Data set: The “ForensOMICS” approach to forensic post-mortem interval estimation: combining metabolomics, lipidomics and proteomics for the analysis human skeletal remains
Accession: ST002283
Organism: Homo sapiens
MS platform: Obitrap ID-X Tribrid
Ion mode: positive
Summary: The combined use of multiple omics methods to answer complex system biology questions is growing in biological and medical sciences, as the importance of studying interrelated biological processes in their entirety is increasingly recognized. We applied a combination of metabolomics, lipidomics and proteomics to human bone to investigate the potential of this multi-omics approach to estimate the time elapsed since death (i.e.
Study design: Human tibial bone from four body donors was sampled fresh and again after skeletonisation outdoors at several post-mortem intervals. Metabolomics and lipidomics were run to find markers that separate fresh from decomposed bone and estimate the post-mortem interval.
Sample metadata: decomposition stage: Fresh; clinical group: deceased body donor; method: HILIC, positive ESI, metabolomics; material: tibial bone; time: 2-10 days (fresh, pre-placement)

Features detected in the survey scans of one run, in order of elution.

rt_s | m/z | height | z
180 | 669.754 | 1.3e5 | -
180 | 214.118 | 8.4e4 | -
180 | 506.316 | 4.7e4 | -
180 | 309.153 | 4.1e4 | -
180 | 512.821 | 3.7e4 | -
180 | 149.096 | 3.5e4 | -
181 | 197.128 | 7.1e4 | -
181 | 718.592 | 5.9e4 | -
181 | 196.125 | 3.6e4 | -
181 | 646.968 | 3.5e4 | -
182 | 134.071 | 9.7e4 | -
182 | 225.123 | 9.3e4 | -
182 | 242.149 | 7.8e4 | -
182 | 321.153 | 4.0e4 | -
182 | 167.079 | 2.2e5 | -
182 | 670.088 | 1.5e5 | -
182 | 166.097 | 8.4e4 | -
182 | 684.428 | 8.1e4 | 3
182 | 418.264 | 4.9e4 | -
182 | 517.831 | 3.8e4 | -
182 | 146.094 | 3.2e4 | -
182 | 409.169 | 3.1e4 | -
183 | 717.589 | 1.1e5 | -
183 | 699.438 | 5.2e4 | -
183 | 183.112 | 4.4e4 | -
183 | 123.964 | 3.2e4 | -
183 | 243.169 | 1.8e5 | -
183 | 156.113 | 1.3e5 | -
183 | 725.555 | 1.3e5 | 1
183 | 323.132 | 1.2e5 | -
183 | 301.150 | 7.2e4 | -
183 | 685.097 | 6.5e4 | -
183 | 406.205 | 5.8e4 | -
183 | 178.122 | 5.8e4 | -
183 | 528.836 | 5.4e4 | -
183 | 227.102 | 5.2e4 | -
183 | 804.488 | 5.0e4 | -
183 | 572.932 | 4.5e4 | -
183 | 414.321 | 4.3e4 | -
183 | 685.564 | 4.2e4 | -
